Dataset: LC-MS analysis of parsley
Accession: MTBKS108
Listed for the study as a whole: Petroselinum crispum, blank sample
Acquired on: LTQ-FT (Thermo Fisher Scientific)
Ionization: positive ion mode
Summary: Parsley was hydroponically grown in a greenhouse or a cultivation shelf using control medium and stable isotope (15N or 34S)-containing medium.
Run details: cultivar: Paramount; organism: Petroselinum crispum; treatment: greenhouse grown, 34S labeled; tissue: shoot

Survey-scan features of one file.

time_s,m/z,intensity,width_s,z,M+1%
1460,390.1386,3.8e4,23,-,-
1460,282.1182,2.1e4,26,-,-
1460,254.0865,1.9e4,36,-,-
1463,496.2743,4.7e4,29,-,-
1466,411.2327,5.8e4,15,-,-
1466,280.1386,2.0e4,11,-,-
1468,414.2318,2.9e4,15,-,-
1471,384.2225,1.2e5,18,1,14
1471,368.1541,6.3e4,25,-,-
1471,307.1855,3.5e4,29,-,-
1471,173.1281,3.2e4,28,-,-
1475,474.2173,7.8e4,25,1,24
1475,132.1017,6.1e4,25,-,-
1475,384.1862,4.2e4,19,-,-
1475,442.2258,2.0e4,15,-,-
1478,398.2015,5.5e4,16,-,-
1478,358.1322,3.3e4,18,-,-
1478,289.0683,2.7e4,13,-,-
1478,284.1334,2.3e4,28,-,-
1478,472.2376,2.3e4,33,-,-
1478,522.3806,2.2e4,14,-,-
1481,268.1388,3.5e4,21,-,-
1485,296.1690,2.0e4,10,-,-
1485,516.2289,1.7e4,16,-,-
1488,402.1604,1.7e4,17,-,-
1488,428.2485,1.6e4,26,-,-
1491,241.1544,4.9e4,46,1,12
1491,314.1802,2.5e4,38,-,-
1491,680.2243,2.4e4,39,-,-
1495,478.2253,3.8e4,32,-,-
1498,432.1867,2.0e4,30,-,-
1498,448.1810,1.6e4,17,-,-
1502,524.1959,1.0e5,20,1,21
1502,546.2531,6.4e4,20,-,-
1502,558.2178,3.9e4,20,-,-
1502,434.2004,3.6e4,20,1,39
1502,363.1545,3.2e4,13,-,-
1502,364.1588,2.7e4,13,-,-
1502,844.2690,2.6e4,17,-,-
1502,223.1075,2.2e4,17,-,-
1502,492.2055,2.1e4,20,-,-
1502,464.2119,1.8e4,13,-,-
1505,256.1387,9.6e4,20,-,-
1505,284.1699,6.9e4,17,-,-
1505,370.2063,3.6e4,25,-,-
1505,369.1284,3.2e4,16,-,-
1505,277.0680,3.2e4,17,-,-
1505,320.0957,2.7e4,13,-,-
1505,552.2285,2.1e4,17,-,-
1505,318.1004,1.7e4,16,-,-
1508,572.1962,1.7e4,19,-,-
1517,297.1538,6.5e4,16,-,-
1520,428.2483,4.9e4,21,-,-
1520,388.1801,3.0e4,13,-,-
1520,371.1546,2.2e4,19,-,-
1524,384.2222,3.2e4,21,-,-
1524,496.2725,2.7e4,36,-,-
1524,383.1441,1.6e4,57,-,-
1527,444.2428,1.7e5,22,1,18
1527,474.2167,7.8e4,25,1,20
1527,307.1858,7.2e4,15,-,-
1527,173.1282,3.2e4,19,-,-
1530,268.1037,6.9e4,12,-,-
1530,132.1017,5.0e4,22,-,-
1530,818.2889,4.3e4,19,-,-
1530,522.2183,3.7e4,22,-,-
1530,492.2064,3.2e4,12,-,-
1530,414.2331,2.9e4,12,-,-
1530,778.2942,2.3e4,12,-,-
1530,314.1802,2.0e4,28,-,-
1530,508.2374,1.8e4,25,-,-
1530,522.3771,1.6e4,19,-,-
1532,351.1046,6.9e4,67,-,-
1532,309.1661,3.7e4,10,-,-
1532,378.1380,2.9e4,12,-,-
1532,335.1810,2.0e4,21,-,-
1536,704.2222,5.4e4,29,-,-
1539,664.2298,2.7e4,61,-,-
1544,408.1492,3.1e4,68,-,-
1544,313.1488,1.6e4,66,-,-
1549,649.2170,1.2e5,10,-,-
1549,666.2435,1.0e5,15,-,-
1549,350.1063,4.8e4,15,-,-
1552,270.1543,8.5e4,24,1,9
1554,406.1335,4.2e4,12,-,-
1554,483.1009,3.1e4,51,-,-
1554,296.1700,2.7e4,51,-,-
1554,253.1278,2.3e4,24,-,-
1554,496.1654,1.8e4,73,-,-
1557,540.1223,1.9e5,60,1,21
1557,358.2065,1.6e5,69,1,16
1557,538.1268,5.3e4,37,1,20
1557,485.0964,2.8e4,51,-,-
1561,358.1700,1.8e5,17,1,14
1561,446.1517,3.6e4,14,-,-
1561,267.0971,3.4e4,16,-,-
1564,680.2229,1.5e5,14,1,28
1564,663.1965,9.1e4,14,-,-
1564,297.1543,2.2e4,34,-,-
1568,284.0984,3.0e4,16,-,-
1572,394.1702,1.7e5,36,1,17
1572,458.1860,2.2e4,17,-,-
1572,415.0990,1.6e4,27,-,-
1585,316.1416,4.7e4,19,-,-
1588,400.1455,6.1e4,10,-,-
1588,366.2114,3.4e4,18,-,-
1592,383.1442,8.0e4,14,1,17
1592,294.1543,3.7e4,14,-,-
1592,462.1600,3.7e4,18,-,-
1595,284.1338,1.8e4,22,-,-
1599,351.1046,1.8e5,16,1,11
1599,313.1491,8.1e4,16,-,-
1599,335.1308,6.8e4,16,-,-
1599,424.1065,5.5e4,16,-,-
1608,268.1389,7.0e4,76,1,12
1608,476.1990,2.0e4,24,-,-
1612,408.1493,8.8e4,16,1,16
1612,270.1542,4.8e4,16,-,-
1612,514.2495,3.0e4,21,-,-
1616,282.1543,1.3e5,30,1,13
1616,483.1009,4.8e4,22,-,-
1616,485.0963,4.7e4,26,-,-
1616,366.2116,2.6e4,17,-,-
1616,221.0922,2.0e4,25,-,-
1616,443.1757,1.9e4,22,-,-
1620,308.0956,2.1e4,22,-,-
1624,424.1807,3.8e4,22,-,-
1624,416.1393,2.0e4,13,-,-
1624,370.1707,1.5e4,29,-,-
1629,538.1269,9.9e4,18,-,-
1629,298.1493,6.4e4,38,-,-
1629,312.1647,4.6e4,26,-,-
1629,315.1473,2.2e4,44,-,-
1629,210.1334,2.1e4,18,-,-
1629,295.1383,1.9e4,18,-,-
1634,348.1281,2.6e4,22,-,-
1634,328.1598,2.6e4,50,-,-
1634,359.1322,1.6e4,14,-,-
1634,415.0992,1.5e4,18,-,-
1638,496.1657,3.6e4,13,-,-
1638,385.1697,2.4e4,33,-,-
1638,411.1255,2.3e4,21,-,-
1638,402.1971,2.3e4,24,-,-
1638,418.2281,2.1e4,21,-,-
1638,403.1362,1.7e4,76,-,-
1638,445.1904,1.7e4,16,-,-
1638,390.1959,1.6e4,21,-,-
1642,364.1955,1.9e4,17,-,-
1642,390.1161,1.6e4,30,-,-
1646,314.1440,1.8e5,51,-,-
1646,557.1846,2.6e4,16,-,-
1651,416.1757,2.9e4,47,-,-
1651,310.1856,2.7e4,24,-,-
1654,285.0829,3.7e4,13,-,-
1654,236.1128,1.5e4,38,-,-
1667,241.0540,1.0e5,21,-,-
1667,352.1595,7.9e4,18,-,-
1667,239.0581,6.5e4,21,-,-
1667,369.1869,4.7e4,18,-,-
1667,329.1591,4.0e4,40,1,21
1672,352.0856,1.7e5,36,1,13
1672,350.0900,1.1e5,36,1,11
1672,284.1700,6.6e4,34,-,-
1672,605.2276,2.6e4,24,1,61
1677,414.1965,1.5e5,26,1,15
1683,321.0941,1.3e5,38,1,12
1683,603.2266,5.8e4,16,1,29
1683,305.1204,5.4e4,38,-,-
1683,582.2945,3.6e4,18,-,-
1683,283.1385,3.3e4,15,-,-
1683,314.1804,3.1e4,41,-,-
1683,387.1394,2.1e4,12,-,-
1683,744.2944,1.8e4,25,-,-
1686,334.1491,8.0e4,15,-,-
1686,448.2170,7.7e4,28,1,22
1686,364.1961,2.3e4,15,-,-
1689,444.2076,1.6e4,18,-,-
1692,427.1262,1.3e5,38,1,18
1692,445.1361,6.1e4,38,1,24
1692,409.1148,2.1e4,14,-,-
1692,339.0920,2.0e4,38,-,-
1692,667.1731,1.9e4,11,-,-
1692,483.0930,1.8e4,15,-,-
1692,610.2167,1.6e4,24,-,-
1695,498.0477,4.0e4,11,-,-
1695,286.1385,2.5e4,23,-,-
1697,282.1544,1.1e5,36,-,-
1697,310.1858,5.2e4,12,-,-
1697,274.0065,4.6e4,8,-,-
1697,227.9825,2.8e4,12,-,-
1697,199.9877,2.1e4,8,-,-
1700,267.1436,7.2e4,24,1,19
1700,284.1700,6.4e4,24,-,-
1700,382.1442,3.8e4,9,-,-
1700,380.1469,2.4e4,12,-,-
1704,367.1957,2.7e4,21,-,-
1704,354.1759,1.9e4,21,-,-
1709,536.2008,1.8e4,36,-,-
1713,363.1645,1.3e5,18,1,17
1713,380.1911,7.0e4,18,1,17
1713,484.1443,3.5e4,19,-,-
1713,501.1624,3.4e4,36,1,21
1713,430.2091,2.1e4,27,-,-
1713,453.1365,1.9e4,23,-,-
1713,444.2791,1.7e4,13,-,-
1716,394.1704,1.1e5,16,1,16
1716,270.1544,2.2e4,33,-,-
1716,537.1793,2.0e4,21,-,-
1716,408.1857,1.7e4,13,-,-
1719,480.1711,3.1e4,14,-,-
1719,460.2360,2.2e4,46,-,-
1719,322.1129,1.9e4,16,-,-
1719,501.2169,1.8e4,33,-,-
1722,330.9981,5.6e4,51,-,-
1722,514.2483,2.5e4,29,-,-
1722,407.9980,2.0e4,37,-,-
1722,329.1589,1.7e4,17,-,-
1725,493.1549,1.6e4,14,-,-
1727,614.2437,7.2e4,14,1,37
1727,413.1441,2.3e4,14,-,-
1727,431.1543,2.3e4,11,-,-
1727,830.3643,1.9e4,27,-,-
1727,487.1194,1.6e4,11,-,-
1727,281.1019,1.6e4,14,-,-
1733,432.2068,1.4e5,15,1,17
1733,379.1568,1.2e5,18,1,14
1733,357.1751,9.3e4,15,1,13
1733,580.2605,3.3e4,18,-,-
1733,522.2532,2.7e4,15,-,-
1733,361.1389,2.6e4,13,-,-
1736,342.1752,2.4e4,16,-,-
1736,325.1490,1.6e4,34,-,-
1740,512.2326,6.9e4,14,-,-
1740,354.2117,6.6e4,17,1,12
1740,391.1223,1.9e4,23,-,-
1740,319.1746,1.6e4,17,-,-
1743,337.1602,3.4e4,17,-,-
1743,355.1853,2.5e4,17,1,37
1743,366.2122,2.2e4,33,-,-
1743,190.1072,2.0e4,24,-,-
1743,454.1564,1.6e4,14,-,-
1746,416.2124,6.2e4,16,-,-
1746,409.1112,3.7e4,20,-,-
1746,388.1806,3.6e4,37,-,-
1746,393.1343,2.3e4,20,-,-
1746,513.2139,2.0e4,30,-,-
1750,520.2394,5.4e4,13,-,-
1753,399.1856,1.0e5,24,1,19
1753,564.2621,1.9e4,26,-,-
1756,320.1335,1.2e5,37,1,11
1756,348.1286,4.4e4,20,-,-
1756,434.2226,3.5e4,20,-,-
1756,455.1517,2.6e4,20,-,-
1760,468.1847,5.6e4,16,-,-
1760,365.1548,3.6e4,20,1,13
1763,364.1962,9.4e4,20,1,19
1763,512.2473,4.8e4,17,-,-
1763,328.1599,2.7e4,41,-,-
1766,601.2097,1.1e5,17,1,28
1766,457.1906,8.9e4,31,-,-
1766,580.2811,7.5e4,13,-,-
1766,608.3115,4.7e4,27,1,25
1766,418.1702,3.5e4,13,-,-
1766,449.2222,2.2e4,13,-,-
1769,486.2538,2.5e4,24,-,-
1769,339.0917,1.6e4,28,-,-
1773,428.1754,5.3e4,33,-,-
1773,397.1701,4.9e4,18,-,-
1773,562.2492,3.9e4,19,1,41
1773,414.1969,3.5e4,38,-,-
1773,367.1963,2.8e4,25,-,-
1773,444.0953,2.4e4,15,-,-
1773,469.2290,2.4e4,15,-,-
1773,337.1853,2.0e4,18,-,-
1773,476.1839,1.9e4,38,-,-
1777,289.0916,2.6e4,19,-,-
1781,454.1703,2.1e4,15,-,-
1785,530.2588,1.3e5,17,1,30
1785,448.2385,3.7e4,19,-,-
1785,469.1665,3.1e4,15,-,-
1789,576.2272,9.3e4,15,1,28
1789,207.1126,5.8e4,17,-,-
1789,616.2604,4.1e4,25,-,-
1789,622.2678,3.8e4,20,-,-
1789,600.2265,3.3e4,24,1,21
1789,430.2057,3.0e4,19,-,-
1789,472.2169,2.2e4,13,-,-
1792,528.2428,1.5e5,15,1,27
1792,594.2747,8.4e4,20,1,27
1792,460.1807,7.4e4,17,1,26
1792,380.1921,4.4e4,29,1,20
1792,363.1646,2.9e4,25,-,-
1792,532.2722,2.4e4,35,-,-
1792,467.1510,2.1e4,36,-,-
1792,458.1984,1.9e4,25,-,-
1792,556.3622,1.6e4,17,-,-
1792,201.1120,1.6e4,27,-,-
1794,547.2495,9.3e4,20,1,25
1794,526.2265,7.6e4,18,1,24
1794,662.3014,6.9e4,18,1,26
1794,774.1697,5.8e4,36,1,36
1794,490.2296,4.7e4,20,1,34
1794,335.1096,4.3e4,47,-,-
1794,518.2224,3.7e4,26,-,-
1794,570.2888,3.5e4,16,-,-
1794,772.1757,2.9e4,32,1,37
1796,520.2387,3.7e4,15,-,-
1796,500.2469,1.6e4,12,-,-
1798,382.1701,1.7e5,15,1,16
1798,650.2646,3.8e4,9,-,-
1798,342.1756,1.8e4,30,-,-
1804,378.1752,6.9e4,34,1,17
1804,446.2231,5.3e4,23,-,-
1804,468.2074,2.3e4,58,-,-
1804,451.1762,1.5e4,26,-,-
1807,342.2118,8.7e4,21,1,20
1807,297.1540,4.8e4,37,-,-
1807,319.1359,3.9e4,41,-,-
1807,452.1750,3.8e4,17,-,-
1807,479.2124,3.5e4,19,-,-
1807,476.2691,3.4e4,12,-,-
1807,514.2471,3.4e4,26,-,-
1810,372.1862,1.2e5,17,1,15
1810,312.1281,4.9e4,35,-,-
1810,540.2281,2.4e4,31,-,-
1815,325.1309,8.4e4,17,-,-
1815,286.1313,6.3e4,17,-,-
1815,307.1206,2.6e4,19,-,-
1815,269.1051,2.0e4,17,-,-
1815,360.1674,1.6e4,12,-,-
1818,352.1963,5.2e4,18,-,-
1818,449.2228,1.7e4,15,-,-
1818,240.1804,1.6e4,15,-,-
1821,328.1598,7.5e4,28,-,-
1823,370.1704,1.9e5,32,1,16
1823,353.1440,5.1e4,31,1,12
1823,504.1912,2.6e4,28,-,-
1823,342.1393,1.6e4,35,-,-
1823,340.1590,1.6e4,28,-,-
1825,335.1335,7.2e4,31,1,16
1825,254.1596,5.3e4,18,-,-
1825,299.1124,3.2e4,31,-,-
1825,510.2174,2.8e4,30,-,-
1825,493.1898,2.0e4,28,-,-
1825,399.1859,1.9e4,52,-,-
1825,317.1226,1.8e4,26,-,-
1827,414.1961,2.4e4,43,-,-
1827,406.1531,2.2e4,18,-,-
1827,397.1693,1.7e4,32,-,-
1831,580.2268,4.2e4,24,1,21
1831,545.1894,3.1e4,24,-,-
1831,337.1861,2.3e4,16,-,-
1831,354.2114,1.8e4,13,-,-
1835,532.2232,1.4e5,26,1,23
1835,717.3161,3.6e4,16,-,-
1835,429.1955,3.1e4,22,-,-
1835,734.3427,2.1e4,21,-,-
1839,746.3790,1.1e5,12,1,32
1839,329.1589,5.4e4,19,-,-
1839,403.1353,4.3e4,19,-,-
1839,311.1474,3.3e4,19,-,-
1839,492.2108,3.0e4,16,-,-
1839,591.2760,2.7e4,12,-,-
1839,226.1284,2.5e4,26,-,-
1839,410.2389,2.4e4,22,-,-
1839,364.1594,1.9e4,26,-,-
1839,387.1627,1.8e4,16,-,-
1841,418.1735,1.3e5,19,1,19
1841,401.1470,1.0e5,19,1,16
1841,814.3329,3.4e4,15,-,-
1841,675.3078,3.1e4,22,-,-
1841,376.1428,3.0e4,30,-,-
1841,526.1994,2.9e4,16,-,-
1841,443.2132,1.8e4,15,-,-
1844,464.0977,3.9e4,11,-,-
1844,459.1179,3.3e4,8,-,-
1844,374.1476,1.8e4,30,-,-
1847,349.1464,3.6e4,32,1,19
1847,480.1700,3.0e4,67,-,-
1847,467.2130,2.9e4,17,-,-
1847,411.1860,2.0e4,28,-,-
1847,484.2379,1.5e4,28,-,-
1850,401.2013,1.8e5,20,1,17
1850,423.1833,1.8e5,18,1,19
1850,327.1648,1.3e5,17,-,-
1850,365.1204,7.1e4,36,1,19
1850,362.1806,3.6e4,17,-,-
1850,239.1487,3.1e4,28,-,-
1850,350.1805,2.2e4,16,-,-
1850,398.1083,1.5e4,22,-,-
1853,497.2221,1.6e5,24,1,20
1853,514.2492,1.2e5,16,-,-
1853,482.2228,1.2e5,16,1,17
1853,479.2121,6.7e4,19,-,-
1853,607.2798,1.9e4,19,-,-
1853,295.1015,1.6e4,37,-,-
1856,624.3069,6.7e4,28,-,-
1856,433.1337,2.2e4,32,-,-
1859,450.1597,1.7e5,26,1,20
1859,882.2857,1.1e5,17,1,42
